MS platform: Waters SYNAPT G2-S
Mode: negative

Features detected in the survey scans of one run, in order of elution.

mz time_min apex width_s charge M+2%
411.193 6.18 7.3e4 15 1 -
431.219 6.18 5.0e4 15 1 -
201.111 6.18 4.6e4 15 1 -
387.194 6.18 1.8e4 12 - -
223.092 6.18 1.4e4 20 - -
474.164 6.18 9.7e3 24 - -
523.241 6.18 7.2e3 15 - -
479.179 6.18 6.1e3 15 - -
503.180 6.18 6.0e3 45 - -
139.112 6.18 4.9e3 20 - -
499.204 6.18 3.8e3 15 - -
385.143 6.18 3.6e3 20 - -
246.071 6.18 3.5e3 20 2 -
403.152 6.18 2.8e3 20 1 -
409.177 6.18 2.8e3 24 - -
297.128 6.18 2.7e3 15 - -
443.163 6.18 2.4e3 20 - -
539.236 6.24 1.9e5 20 1 -
383.145 6.24 3.8e4 12 - -
167.106 6.24 2.7e4 20 - -
431.182 6.24 1.6e4 17 1 -
537.220 6.24 1.1e4 20 1 -
377.174 6.24 4.8e3 17 1 -
320.145 6.24 3.7e3 20 - -
363.159 6.24 3.3e3 29 - -
475.207 6.24 2.8e3 20 1 -
455.144 6.24 2.8e3 29 - -
608.223 6.24 2.6e3 32 - -
389.173 6.30 2.2e4 15 1 -
391.189 6.30 1.7e4 24 1 -
509.263 6.30 1.1e4 15 - -
527.272 6.30 9.0e3 20 1 9
165.091 6.30 6.8e3 20 - -
239.089 6.30 6.3e3 24 - -
411.155 6.30 6.1e3 29 - -
447.212 6.30 5.4e3 15 1 -
253.141 6.30 4.1e3 15 - -
459.142 6.30 4.0e3 29 - -
357.148 6.30 3.6e3 25 - -
215.163 6.30 2.5e3 15 - -
179.106 6.30 2.2e3 20 - -
459.176 6.30 2.1e3 15 - -
548.293 6.30 2.0e3 20 - -
541.252 6.38 2.3e5 17 - -
213.111 6.38 5.3e4 13 - -
525.257 6.38 4.6e4 17 1 -
433.199 6.38 2.8e4 17 - -
327.139 6.38 2.1e4 20 1 -
583.297 6.38 1.5e4 20 1 -
273.167 6.38 1.4e4 20 - -
235.092 6.38 1.3e4 17 1 -
425.172 6.38 5.2e3 29 1 -
231.030 6.38 4.9e3 17 - -
375.194 6.38 4.8e3 32 1 -
429.186 6.38 4.8e3 20 1 -
593.243 6.38 3.8e3 20 1 -
267.119 6.38 2.7e3 37 - -
349.181 6.38 2.4e3 17 - -
423.157 6.38 2.1e3 20 - -
479.218 6.44 7.4e4 17 1 -
387.159 6.44 2.2e4 17 - -
483.249 6.44 1.9e4 17 - -
341.118 6.44 1.3e4 22 1 -
453.166 6.44 1.0e4 17 1 -
511.243 6.44 7.7e3 17 - -
547.203 6.44 5.6e3 25 - -
455.180 6.44 5.6e3 17 1 -
281.135 6.44 4.4e3 24 - -
215.036 6.44 3.6e3 29 - -
405.168 6.44 3.6e3 13 - -
409.103 6.44 2.9e3 22 - -
295.161 6.44 2.8e3 29 - -
373.085 6.44 2.3e3 24 - -
459.214 6.44 2.0e3 29 - -
343.134 6.52 1.2e5 13 1 3
481.233 6.52 8.3e4 17 1 -
377.211 6.52 4.4e4 22 1 3
175.023 6.52 3.1e4 20 1 -
167.106 6.52 2.5e4 17 - -
183.101 6.52 2.5e4 22 - -
411.118 6.52 1.9e4 13 1 -
269.135 6.52 7.5e3 17 - -
549.217 6.52 6.4e3 20 - -
709.249 6.52 6.0e3 13 - -
497.227 6.52 5.8e3 22 - -
651.368 6.52 3.5e3 17 - -
291.118 6.52 2.9e3 22 - -
249.110 6.52 2.8e3 32 - -
257.136 6.52 2.4e3 22 - -
403.189 6.52 2.2e3 32 - -
479.104 6.52 2.1e3 32 - -
325.124 6.57 2.2e5 29 - -
329.154 6.57 6.3e4 20 1 -
113.024 6.57 2.7e4 20 1 -
385.161 6.57 1.7e4 32 - -
429.167 6.57 8.9e3 20 - -
373.143 6.57 7.6e3 24 - -
265.140 6.57 7.3e3 20 - -
220.095 6.57 6.8e3 25 - -
624.322 6.57 6.0e3 12 - -
463.245 6.57 3.3e3 20 - -
290.138 6.57 3.1e3 20 - -
247.092 6.57 2.7e3 29 - -
629.336 6.57 2.5e3 25 - -
417.167 6.57 2.0e3 20 - -
509.262 6.66 4.7e4 15 - -
464.291 6.66 4.5e4 15 1 -
411.193 6.66 3.7e4 15 1 -
443.183 6.66 2.5e4 15 - -
429.203 6.66 1.9e4 15 1 -
523.241 6.66 1.9e4 15 1 -
643.352 6.66 7.3e3 15 - -
505.253 6.66 6.7e3 15 1 -
317.155 6.66 6.7e3 20 1 -
413.172 6.66 6.4e3 37 1 -
509.226 6.66 6.2e3 15 1 -
267.119 6.66 5.1e3 15 - -
405.204 6.66 4.3e3 24 1 -
479.180 6.66 3.8e3 20 - -
253.177 6.66 3.1e3 17 - -
503.238 6.66 2.4e3 29 - -
640.317 6.66 2.4e3 20 - -
387.230 6.66 2.0e3 17 - -
352.079 6.71 1.5e5 17 1 -
272.124 6.71 2.6e4 12 1 -
215.126 6.71 1.2e4 12 - -
511.242 6.71 7.1e3 25 1 -
437.169 6.71 6.8e3 12 - -
331.133 6.71 5.5e3 25 - -
319.133 6.71 5.5e3 20 - -
295.116 6.71 4.6e3 25 - -
507.211 6.71 3.1e3 25 1 -
237.108 6.71 3.0e3 20 - -
483.174 6.71 3.0e3 17 - -
181.121 6.71 2.9e3 20 - -
367.205 6.71 2.7e3 20 - -
280.618 6.71 2.7e3 57 2 -
611.328 6.71 2.2e3 20 - -
526.235 6.77 6.7e4 20 1 -
427.187 6.77 4.8e4 12 1 -
528.249 6.77 2.9e4 20 1 -
415.188 6.77 2.6e4 15 1 -
622.306 6.77 1.1e4 20 - -
300.121 6.77 9.4e3 15 - -
391.225 6.77 8.2e3 24 1 -
446.280 6.77 8.1e3 15 - -
249.107 6.77 5.9e3 17 - -
193.033 6.77 5.6e3 20 - -
495.172 6.77 5.3e3 24 - -
397.140 6.77 4.6e3 20 - -
462.275 6.77 4.5e3 20 1 -
251.161 6.77 3.8e3 20 - -
346.162 6.77 2.1e3 15 - -
481.196 6.85 7.9e4 17 - -
435.213 6.85 4.3e4 17 1 -
413.208 6.85 1.5e4 17 1 22
225.110 6.85 1.3e4 37 - -
227.126 6.85 1.2e4 17 - -
441.166 6.85 1.2e4 12 1 -
279.122 6.85 1.1e4 29 - -
271.151 6.85 9.6e3 17 - -
457.196 6.85 7.5e3 17 1 -
169.122 6.85 5.1e3 17 - -
459.211 6.85 3.8e3 20 1 -
293.132 6.85 3.3e3 17 - -
349.195 6.85 3.3e3 29 - -
267.155 6.85 3.1e3 20 - -
319.169 6.85 2.9e3 20 - -
285.165 6.85 2.5e3 20 - -
331.170 6.91 2.3e5 17 1 1
613.342 6.91 3.6e4 12 - -
565.287 6.91 2.1e4 17 1 -
399.155 6.91 1.1e4 17 - -
587.268 6.91 6.0e3 17 - -
507.247 6.91 5.9e3 22 - -
405.241 6.91 4.6e3 22 - -
333.149 6.91 2.6e3 17 - -
567.303 6.99 4.5e4 20 1 6
461.228 6.99 2.2e4 17 1 47
429.167 6.99 8.7e3 12 - -
287.606 6.99 6.5e3 22 2 -
483.210 6.99 5.3e3 22 1 -
288.613 6.99 4.2e3 13 - -
641.337 6.99 4.0e3 17 - -
311.163 6.99 3.8e3 40 1 -
377.174 6.99 3.6e3 12 - -
511.204 6.99 2.8e3 17 - -
605.277 6.99 2.7e3 17 - -
451.148 6.99 2.1e3 29 - -
229.141 7.05 1.5e5 17 - -
367.151 7.05 4.5e4 20 - -
251.123 7.05 3.1e4 20 - -
511.278 7.05 2.5e4 17 - -
627.359 7.05 1.4e4 17 1 -
448.297 7.05 1.0e4 12 1 -
391.189 7.05 8.6e3 17 - -
211.131 7.05 6.9e3 25 - -
539.273 7.05 6.7e3 12 1 -
624.323 7.05 5.5e3 25 1 -
238.074 7.05 5.2e3 20 2 -
